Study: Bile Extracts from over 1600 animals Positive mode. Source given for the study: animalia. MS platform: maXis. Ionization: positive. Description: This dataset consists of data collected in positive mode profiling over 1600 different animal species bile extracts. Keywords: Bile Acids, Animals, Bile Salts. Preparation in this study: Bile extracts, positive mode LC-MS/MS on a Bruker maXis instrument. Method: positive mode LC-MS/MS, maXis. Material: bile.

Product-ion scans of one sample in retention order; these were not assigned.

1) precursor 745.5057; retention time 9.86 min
742.5464   5.8
742.4893   4.9
687.4443   6.6
686.4326   24.5
685.4308   59.9
685.2986   4.5
673.6119   7.5
575.4396   4.6
460.2749   4.9
221.9162   4.5
200.9524   16.9
184.0735   100.0
164.9151   4.5
158.9576   5.6
146.9700   6.0

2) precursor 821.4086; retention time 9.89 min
756.5524   7.5
697.4663   5.1
687.4430   8.5
686.4382   45.8
685.4281   100.0
551.4943   4.4
421.2296   5.0
146.9800   14.3

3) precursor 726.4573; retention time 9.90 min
687.4377   10.8
686.4341   43.3
685.4312   100.0

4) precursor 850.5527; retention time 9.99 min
784.5729   13.9
783.5691   41.2
782.5643   100.0
725.5025   8.2
724.4984   27.1
723.4889   43.7
600.4992   21.1
600.4479   6.6
599.4993   60.2
599.4163   6.9
578.5195   7.8
577.5214   23.5
510.2762   5.7
226.9509   4.2
216.9193   4.7
158.9672   4.7
146.9817   90.3

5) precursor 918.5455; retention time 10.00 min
784.5743   12.2
783.5679   41.1
782.5617   100.0
780.5563   4.2
725.5097   4.9
724.4898   20.1
723.4929   44.9
600.5067   14.1
600.4530   4.3
599.5012   34.1
578.5206   4.6
577.5176   17.8
510.2834   5.1
510.2570   4.3
226.9530   5.0
216.9250   6.3
164.9977   5.5
146.9817   57.9

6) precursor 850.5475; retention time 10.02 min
784.5657   13.0
783.5662   37.1
782.5552   100.0
725.5014   11.3
724.4877   25.7
723.4852   44.0
600.5029   19.5
599.4963   43.6
578.5182   10.6
577.5167   16.8
467.2552   4.7
265.2457   4.1
226.9516   6.2
164.9915   8.4
146.9806   85.4

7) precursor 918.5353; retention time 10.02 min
785.5800   4.0
784.5818   11.0
783.5654   46.9
782.5615   100.0
782.4359   10.5
725.4979   5.6
724.5042   16.8
724.4510   7.8
723.4896   40.3
723.4165   6.4
723.3204   4.9
600.4942   15.6
599.4945   35.3
578.4993   10.1
577.5249   9.7
226.9497   8.3
164.9918   4.4
146.9793   62.5

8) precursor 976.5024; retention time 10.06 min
808.5872   8.9
783.5574   41.8
782.5611   100.0
782.5016   27.5
782.4103   11.2
757.5590   8.8
756.5605   10.6
756.4920   9.7
724.4910   14.3
723.4956   35.4
723.4641   29.0
600.4874   13.8
599.4883   18.8
599.4391   8.6
578.5236   9.3
577.5150   18.8
510.2620   17.8
463.2093   8.7
430.8949   14.2
420.8795   10.2
395.8936   8.9
362.9134   22.9
311.2561   10.7
294.9403   8.8
270.9823   8.7
226.9455   37.9
216.9212   9.5
146.9810   37.9

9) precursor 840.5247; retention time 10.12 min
784.6001   6.2
784.5297   6.3
783.5704   28.0
782.5701   55.0
782.4428   8.3
768.5950   6.2
757.5491   8.4
724.4882   9.7
723.4806   30.0
723.4157   13.1
600.5062   8.8
599.4913   27.0
577.5237   22.8
430.9177   9.8
400.9961   6.0
362.9254   12.1
352.8927   8.4
250.8760   7.2
226.9511   92.9
216.9344   8.0
200.9595   10.4
185.0773   8.2
184.0733   100.0
164.9870   7.0
158.9647   12.0
147.9905   6.5
146.9841   61.5
124.9979   6.2

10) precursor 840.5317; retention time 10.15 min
784.5606   6.3
783.5780   15.0
782.5580   52.6
725.4933   5.4
724.4335   6.3
723.4955   20.3
600.4942   9.3
599.5013   21.9
578.4922   6.8
577.5294   12.8
430.9192   6.2
411.1602   5.3
362.9258   25.0
362.8867   6.2
294.9472   10.0
293.8763   5.1
270.9764   5.4
227.9581   9.0
226.9520   100.0
226.9197   16.1
216.9198   5.9
184.0755   90.8
164.9884   5.2
158.9657   8.2
148.9689   6.7
146.9839   51.7
146.9446   5.5
98.9894   4.8

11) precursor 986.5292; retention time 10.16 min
854.6711   7.1
851.5619   4.4
850.5789   5.4
850.5433   6.3
808.5674   4.3
784.5718   14.3
783.5763   65.8
782.5736   100.0
782.3976   5.1
780.5516   6.1
725.4979   8.0
724.4930   15.3
723.4969   46.8
723.4275   7.4
600.5135   8.7
599.4999   28.4
577.5294   6.8
430.8922   5.6
421.2274   9.8
200.9609   5.2
146.9822   32.8

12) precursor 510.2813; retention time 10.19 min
510.2761   100.0
507.3566   5.9
453.2541   8.3
283.2563   9.0
171.1055   6.1
137.0494   5.5

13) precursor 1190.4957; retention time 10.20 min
925.6894   6.2
919.5200   8.1
918.5206   6.0
850.5788   11.4
850.5404   13.5
832.5433   8.2
809.5522   5.5
808.5886   6.8
784.5858   10.2
783.5594   54.9
783.4296   7.6
782.5593   100.0
772.1935   5.8
757.5528   5.9
756.5455   9.3
725.5152   5.9
724.4971   8.0
723.4676   9.9
599.4908   14.9
430.9122   5.5
420.9105   7.0
317.1142   5.4
226.9577   7.0
226.9355   5.7
218.9201   7.4
216.9253   17.7
184.0762   6.2
146.9797   19.1

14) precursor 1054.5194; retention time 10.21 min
925.7301   4.4
855.6799   4.3
854.6515   4.6
851.5469   6.8
850.5280   8.5
850.4909   5.5
808.5695   7.2
796.5630   4.0
784.5663   15.0
784.5020   8.3
783.5736   54.1
782.5616   100.0
782.4417   13.1
782.2765   4.2
780.5251   4.4
724.4941   15.3
723.4833   24.6
723.4333   9.9
625.5130   4.1
600.5062   7.1
599.4932   11.4
599.4312   5.5
577.5248   6.2
226.9469   8.2
158.9563   4.2
146.9812   12.2

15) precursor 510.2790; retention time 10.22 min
510.2833   100.0
444.2350   5.1
283.2648   11.3
257.2697   6.1
256.2463   6.4
162.0714   5.0

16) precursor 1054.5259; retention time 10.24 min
925.7468   4.6
854.6809   10.8
850.5667   9.8
850.5151   5.3
784.5698   12.9
784.5366   9.8
783.5663   41.6
783.4681   5.8
782.5696   100.0
782.4566   12.3
782.3743   5.4
724.4949   10.1
723.4933   22.2
600.5034   6.4
599.5053   16.7
599.4374   4.9
577.5194   9.3
146.9829   24.1

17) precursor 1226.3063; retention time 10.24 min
1226.3230   100.0
865.5833   8.0
850.5530   13.8
832.5671   7.7
821.5740   6.3
808.5806   16.2
796.5701   9.4
784.5594   12.9
783.5773   34.0
782.5673   78.5
782.4539   8.6
756.5536   13.6
756.5199   10.7
723.5045   15.0
723.4412   9.3
556.8700   7.7
430.9092   7.6
429.0865   7.3
374.0840   7.7
373.0876   8.6
372.0881   7.0
371.1136   11.6
357.0753   14.1
299.0745   7.7
226.9363   7.7
223.0698   7.2
184.0701   12.3
135.0025   7.0

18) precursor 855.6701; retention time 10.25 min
853.5479   8.2
796.5746   12.1
785.5723   13.4
784.5699   34.1
784.5311   15.1
784.4470   9.0
783.5735   43.1
782.5269   9.9
725.5056   21.8
724.4925   26.0
724.4433   12.2
675.5300   9.0
673.4982   8.7
601.5140   28.2
601.4741   9.2
600.5030   17.1
599.4927   13.4
578.5543   10.4
578.5162   18.2
577.5184   10.8
448.9606   8.8
423.1760   8.9
310.9214   8.4
270.9813   14.2
249.2614   7.9
226.9514   27.5
200.9536   14.7
146.9832   100.0

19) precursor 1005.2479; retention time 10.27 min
1005.2543   69.0
1003.2505   100.0
1003.0715   7.8
810.5824   6.6
809.6010   17.6
809.5411   7.6
808.5858   22.5
798.5886   6.6
796.5796   8.1
784.5690   8.4
783.5884   8.2
783.5301   9.6
782.5621   49.0
756.5668   9.0
756.5225   9.1
749.5204   7.6
724.4806   5.7
723.4931   16.0
626.5269   5.7
625.5189   6.0
540.9097   5.6
476.9507   5.8
430.8926   7.2
415.1972   5.6
226.9519   29.8
218.9140   6.2
158.9696   7.0
146.9822   20.4

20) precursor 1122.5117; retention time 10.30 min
918.5138   5.1
855.6834   4.8
852.5403   5.4
851.5505   9.7
850.5585   10.4
832.5521   5.5
809.5884   4.1
785.4905   4.8
784.5826   13.9
783.5644   48.7
783.4482   7.7
782.5720   100.0
782.3755   5.2
781.5568   4.7
780.5506   5.2
756.5082   4.7
724.4974   11.6
723.4999   20.9
646.2499   4.4
600.5162   7.3
599.5017   13.9
308.9407   4.3
226.9504   13.0
218.9223   7.2
216.9241   10.3
184.0677   5.1
164.9936   4.2
146.9852   11.5

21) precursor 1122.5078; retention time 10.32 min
926.7273   6.3
925.7199   6.5
918.5443   5.3
851.5699   12.1
850.5551   18.3
809.5035   5.2
808.5410   5.1
784.5690   15.2
783.5610   71.5
783.4596   5.6
782.5665   100.0
782.4766   18.2
782.3690   6.9
780.5365   5.0
724.5037   10.6
723.4832   22.1
646.2439   8.4
602.5061   5.6
599.4991   7.5
599.4509   7.8
494.2799   5.4
430.9117   5.9
420.8927   6.7
226.9491   9.5
223.1203   5.0
216.9193   16.9
184.0712   7.8
146.9834   7.4

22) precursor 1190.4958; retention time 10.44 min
1070.4940   4.3
852.5271   4.3
851.5968   5.8
851.5044   5.5
850.5587   9.6
808.5970   6.3
808.5599   5.8
796.6011   4.8
784.5775   17.0
784.5123   7.8
783.5768   43.8
783.4816   5.3
783.4356   4.3
782.5753   100.0
782.4310   8.9
780.4555   5.4
724.5024   7.0
723.4966   15.5
599.5208   5.6
599.4839   4.7
498.8895   5.2
226.9524   14.0
216.9169   5.5
184.0777   10.1
146.9853   4.6
146.9677   5.3

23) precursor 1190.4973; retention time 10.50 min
925.7467   4.5
919.5627   8.0
918.5982   5.2
869.6942   4.8
858.5936   4.7
851.5797   6.2
851.5146   4.4
850.5748   9.2
850.5060   8.2
832.5940   4.4
809.5752   6.5
808.5690   7.0
784.5809   11.4
783.5644   38.4
782.5662   100.0
782.5051   26.1
757.5405   5.7
756.5876   5.4
756.5402   10.3
724.4876   10.2
723.4950   8.8
647.2421   4.4
625.4808   4.4
510.2822   6.3
498.9086   4.7
276.9398   4.6
226.9413   5.5
146.9783   9.0

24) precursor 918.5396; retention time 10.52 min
784.5629   17.0
783.5552   37.2
782.5644   100.0
725.5103   6.2
724.4963   18.7
723.4870   39.0
723.3759   5.4
723.3373   4.4
600.5029   11.0
599.5026   28.3
578.5303   6.2
577.5236   19.3
226.9491   10.1
164.9921   7.0
147.9881   5.5
146.9815   58.2

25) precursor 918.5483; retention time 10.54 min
784.5746   16.8
783.5657   43.0
782.5649   100.0
782.4158   4.1
780.5609   5.7
725.5009   5.3
724.4961   15.9
723.4999   40.2
600.5002   8.9
599.4998   33.7
599.3978   4.4
578.5160   6.1
577.5169   18.2
510.2831   4.4
362.9333   4.4
226.9550   9.0
164.9948   4.1
146.9824   55.3

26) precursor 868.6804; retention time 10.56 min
868.6918   100.0
810.5975   5.9
808.5825   11.3
756.5518   6.8
750.5602   6.1
749.4955   5.0
738.5253   6.5
723.4864   8.5
625.5153   6.6
614.5278   7.4
592.5164   5.4
577.5262   8.4
510.2916   5.1
326.0386   5.1
301.2136   5.5
226.9559   20.1
200.9562   9.0
158.9661   7.9
146.9845   18.0

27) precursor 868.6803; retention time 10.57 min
868.6851   100.0
865.4620   4.7
812.6316   4.3
809.5908   4.5
808.5836   10.6
783.5686   4.8
782.5908   17.5
782.4933   5.2
738.4742   4.2
728.5818   4.3
723.4883   5.8
625.5055   5.9
599.5041   6.8
592.5720   4.8
430.9235   6.9
362.8772   4.5
349.2563   5.5
336.9239   5.5
333.9900   4.4
294.9373   4.2
270.9639   5.4
270.9263   5.0
264.9087   4.5
239.2058   4.5
226.9534   31.8
216.9247   9.3
184.0749   5.1
146.9815   21.4

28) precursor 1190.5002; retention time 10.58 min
919.5314   5.2
918.5473   9.2
860.5522   4.9
851.5529   8.6
850.5446   14.6
832.5898   5.6
809.5907   7.9
809.5632   5.3
808.6074   7.5
808.4669   6.0
785.5860   10.6
784.5756   15.9
784.4931   9.5
783.5795   58.1
783.4601   5.8
782.5742   100.0
782.4174   8.3
780.5164   4.7
756.5739   5.0
756.5184   5.2
723.4923   11.2
723.3831   4.7
599.4841   7.5
430.8969   6.7
406.9530   5.2
226.9519   5.0
216.9185   10.1
146.9843   5.0

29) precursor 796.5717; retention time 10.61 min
796.5765   23.9
794.5729   6.3
783.5587   9.1
782.5637   7.3
739.5167   7.4
737.5052   25.8
735.4944   12.0
614.5236   9.6
613.5106   18.7
613.3952   5.9
612.5075   8.5
611.5043   6.9
611.4601   7.3
599.4890   6.0
592.5259   9.6
591.5351   26.0
589.5134   6.2
468.2515   7.7
430.9163   6.2
336.8949   5.8
226.9514   12.5
200.9591   6.9
184.0722   52.7
158.9647   10.1
151.1512   6.0
146.9802   100.0
111.1166   8.8
96.0904   7.6

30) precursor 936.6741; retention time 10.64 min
870.6633   15.2
869.6854   48.3
869.5839   7.8
869.5319   9.9
868.6781   100.0
868.5639   7.3
868.5089   10.9
868.3179   5.9
797.5833   5.5
783.5714   9.3
782.5821   13.1
782.5125   6.1
756.5664   5.6
738.5112   7.5
737.4194   5.4
723.5023   6.6
723.4549   8.4
677.5151   5.6
613.5004   7.1
578.1700   5.6
474.9125   5.9
430.9181   9.3
362.9287   11.6
294.9420   6.0
226.9484   23.6
200.9490   7.6
177.0649   5.7
146.9815   36.2

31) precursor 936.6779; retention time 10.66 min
870.6552   8.6
869.6846   57.2
868.6901   100.0
868.5536   10.8
868.4808   9.4
868.4213   5.8
809.5881   4.4
808.5806   7.4
797.5613   6.9
796.5880   7.7
783.5949   6.2
782.5752   12.7
756.5435   6.6
749.5312   4.7
738.5168   4.6
668.5786   6.0
625.5035   4.4
603.5376   5.6
599.4848   4.6
362.9247   6.8
336.9088   8.9
326.9056   5.3
325.1978   4.5
294.9435   6.3
226.9514   25.2
218.9125   5.0
158.9799   4.8
146.9777   7.4

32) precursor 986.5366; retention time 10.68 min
925.7386   4.6
850.5516   6.4
850.4848   5.6
784.5792   14.3
784.4840   4.8
783.5701   50.3
783.4592   5.8
782.5703   100.0
782.3245   4.8
756.5726   4.9
725.4925   6.2
724.5033   16.5
723.4905   30.8
646.2520   5.9
601.5147   4.4
600.5068   10.2
599.5039   16.5
587.5551   8.2
577.5182   9.5
421.2305   7.4
406.9579   6.2
226.9527   7.6
146.9827   26.5

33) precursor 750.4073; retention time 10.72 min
712.4009   14.6
712.3786   11.9
711.3768   41.8
710.3763   42.0
710.2640   5.5
709.3779   100.0
616.5407   5.5
226.9487   9.7
216.9271   4.7
184.0728   20.8

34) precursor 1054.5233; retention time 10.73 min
987.7411   4.4
851.5666   5.2
850.5515   7.9
785.5687   4.3
784.5762   7.9
783.5553   38.6
783.4526   4.2
782.5681   100.0
782.4318   15.3
780.5404   5.5
725.4965   4.5
724.4943   15.7
723.4854   27.7
600.5113   7.3
599.4969   13.2
577.5203   5.2
430.9173   5.5
430.8970   5.1
294.9380   5.3
270.9832   5.1
226.9538   10.7
158.9663   5.4
152.9969   4.2
146.9824   20.1

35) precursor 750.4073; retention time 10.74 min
750.4183   5.1
712.3790   20.8
711.3658   38.1
711.1400   4.9
710.3882   35.3
710.3049   8.9
709.3763   100.0
709.2951   13.8
709.1884   6.2
616.5616   6.1
542.4877   4.3
421.2328   5.9
360.2394   4.3
270.9786   6.4
226.9534   9.5
216.9209   7.6
184.0746   15.8
158.9630   13.2

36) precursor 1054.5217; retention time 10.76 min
850.5133   4.1
832.5770   4.0
784.5611   17.3
784.4829   5.1
783.5626   54.5
783.4296   5.7
782.5625   100.0
782.4107   6.6
756.5585   5.9
724.4923   10.0
723.4973   21.5
646.2231   4.3
601.4940   6.6
600.5104   6.1
599.4952   7.4
430.9189   4.7
270.9761   4.5
226.9519   15.3
146.9775   14.6
146.9486   5.0

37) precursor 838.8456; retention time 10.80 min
836.5399   4.5
783.5480   8.3
782.5555   17.6
775.5343   4.1
724.5054   5.2
723.5091   4.9
723.4639   7.3
709.4684   5.4
704.6173   5.6
652.5156   5.4
600.5091   5.0
600.4834   4.3
599.5009   7.9
577.5300   4.5
511.2702   4.9
510.2797   5.2
510.2234   6.4
498.9056   5.8
430.9043   20.6
362.9267   23.3
294.9307   19.9
227.9597   9.3
226.9511   100.0
184.0744   30.8
158.9679   6.6
146.9815   20.5

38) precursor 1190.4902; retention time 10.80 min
919.5139   4.8
876.5637   4.8
853.6486   4.8
851.5416   12.3
850.5688   11.7
832.5958   5.9
810.5843   5.5
809.5934   5.5
808.5491   7.2
784.5635   16.4
783.5659   39.1
783.4460   5.9
782.5676   100.0
782.4751   14.9
780.5524   4.9
756.5414   9.3
725.5096   6.8
723.4958   18.5
646.2654   7.2
646.1931   6.3
634.8636   6.2
599.5095   5.8
578.5312   5.7
498.9138   5.2
383.1151   5.0
362.9234   7.1
226.9503   14.9
146.9855   12.0

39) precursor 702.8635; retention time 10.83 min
510.2676   6.4
510.2391   5.6
362.9474   6.7
362.9114   5.1
321.1369   6.7
294.9379   9.2
228.9651   4.7
227.9531   8.8
226.9509   100.0
184.0742   31.0
158.9649   23.4
158.9346   6.2

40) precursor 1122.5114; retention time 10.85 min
852.6793   4.3
851.5815   4.0
851.5236   5.6
850.6872   6.0
850.5660   18.0
850.5106   6.7
784.5751   12.5
784.5236   6.0
783.5717   53.9
783.4662   7.4
782.5753   100.0
782.4534   11.6
724.4662   6.7
723.4932   17.9
646.2786   4.5
600.5225   4.6
577.5206   4.0
510.2673   4.1
362.9173   5.7
226.9529   8.5
158.9587   4.9
146.9833   12.2

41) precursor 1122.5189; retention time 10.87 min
873.6704   8.4
852.6816   5.9
851.7012   5.1
851.5441   8.8
850.6790   5.8
850.5540   15.5
808.5963   5.0
796.5948   4.4
784.5861   11.9
784.5421   7.9
783.5763   54.7
783.4643   5.8
783.3731   6.7
782.5712   100.0
782.3997   7.0
780.5600   8.8
724.4920   5.8
723.4955   13.0
647.2626   4.2
646.2434   5.2
577.5162   5.5
510.2769   4.4
437.1449   4.0
430.9070   6.8
294.9436   5.1
226.9470   9.3
158.9599   6.7
146.9854   4.3

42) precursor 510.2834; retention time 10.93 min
510.2822   100.0
315.1939   5.7
304.9651   9.7
283.2697   8.9
265.9905   5.4
256.2689   13.6

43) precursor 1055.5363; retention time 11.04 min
851.6898   7.8
851.6443   5.6
850.6725   14.2
850.5588   11.5
785.5928   5.2
784.5783   20.0
783.5726   49.8
782.5692   100.0
782.4039   8.2
781.5818   5.8
724.5013   13.0
724.4601   7.3
723.4756   19.0
646.2305   6.3
600.5087   6.4
600.4760   4.7
599.4924   7.1
599.4192   5.9
599.3947   4.9
577.4995   10.8
510.2693   7.7
421.2327   7.5
362.9351   5.1
243.9391   4.8
226.9487   17.9
226.9168   8.0
158.9631   5.7
146.9801   22.5

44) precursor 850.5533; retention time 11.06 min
785.5778   4.4
784.5740   13.2
783.5740   48.7
783.4686   5.5
782.5648   84.5
782.4384   8.9
780.5630   4.6
725.4979   5.5
724.4959   23.2
723.4825   52.1
646.2507   4.2
601.5111   4.7
600.4975   13.5
599.4985   52.1
599.4052   5.5
578.5156   9.2
577.5164   25.8
510.2742   6.7
467.2613   4.9
226.9536   6.4
226.9360   4.6
164.9921   8.6
147.9821   4.7
146.9812   100.0

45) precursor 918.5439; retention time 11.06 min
851.6772   13.9
850.6786   23.6
850.6175   13.5
849.7032   6.7
784.5686   14.5
783.5713   41.6
783.4378   5.3
782.5628   100.0
782.3843   4.3
780.5685   4.8
725.4720   7.1
724.5017   15.6
723.4943   43.4
723.3430   4.6
646.2551   6.4
600.5020   15.4
599.4981   38.7
578.5121   8.5
577.5150   16.4
510.2762   9.9
467.2293   5.9
441.2491   5.4
226.9471   11.5
164.9926   4.6
158.9672   5.2
146.9820   59.6
95.0841   4.8

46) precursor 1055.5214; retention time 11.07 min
851.6658   8.3
851.5723   5.2
850.6830   9.1
850.6420   13.8
850.5596   9.2
850.5133   5.5
808.5942   4.3
785.5543   4.6
784.5620   10.7
783.5641   54.2
782.5677   100.0
782.4141   8.4
782.2431   5.9
780.5463   4.4
724.5065   15.8
723.4955   35.3
723.4609   18.9
723.3976   4.3
600.5096   8.5
600.4716   5.5
599.4977   18.5
577.5104   7.1
510.2959   7.0
510.2419   4.6
421.2255   4.3
226.9519   13.3
158.9666   9.3
146.9820   22.4

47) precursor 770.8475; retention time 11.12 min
710.5086   4.0
709.4772   7.2
599.4973   9.3
565.5116   4.1
510.2867   6.1
510.2397   4.8
430.8948   8.5
362.9193   13.6
294.9378   23.5
270.9659   4.7
226.9516   100.0
226.9125   9.0
200.9546   4.7
184.0721   76.7
184.0356   8.6
158.9673   25.8
146.9797   10.7

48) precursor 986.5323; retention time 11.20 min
851.6900   6.9
850.6718   15.4
850.5782   8.2
849.6831   7.4
784.5733   13.0
783.5617   37.8
782.5690   100.0
782.4357   7.2
756.5380   5.2
724.4971   10.9
723.4915   30.4
723.3829   5.0
600.4961   4.7
600.4492   4.7
599.4973   15.5
577.4954   4.1
511.3063   4.1
362.9234   4.4
270.9709   4.6
226.9491   13.5
146.9810   26.5

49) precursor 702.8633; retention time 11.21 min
362.9275   12.9
227.9510   4.7
226.9517   100.0
184.0687   8.8
158.9645   30.1

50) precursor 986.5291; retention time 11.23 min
851.5700   4.6
850.6993   6.2
850.6520   5.9
850.5335   6.5
849.7076   9.2
785.5791   4.2
784.5714   17.6
783.5699   63.1
782.5685   100.0
782.3757   4.6
724.4991   12.8
723.4897   25.7
723.3909   4.3
600.4961   8.4
599.5063   20.6
577.5198   6.5
226.9530   4.8
146.9821   24.7

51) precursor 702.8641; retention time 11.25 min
700.6113   4.7
430.9276   4.1
362.9164   11.0
294.9380   10.8
227.9568   7.6
226.9514   100.0
184.0705   10.6
158.9663   29.2
158.9350   4.1
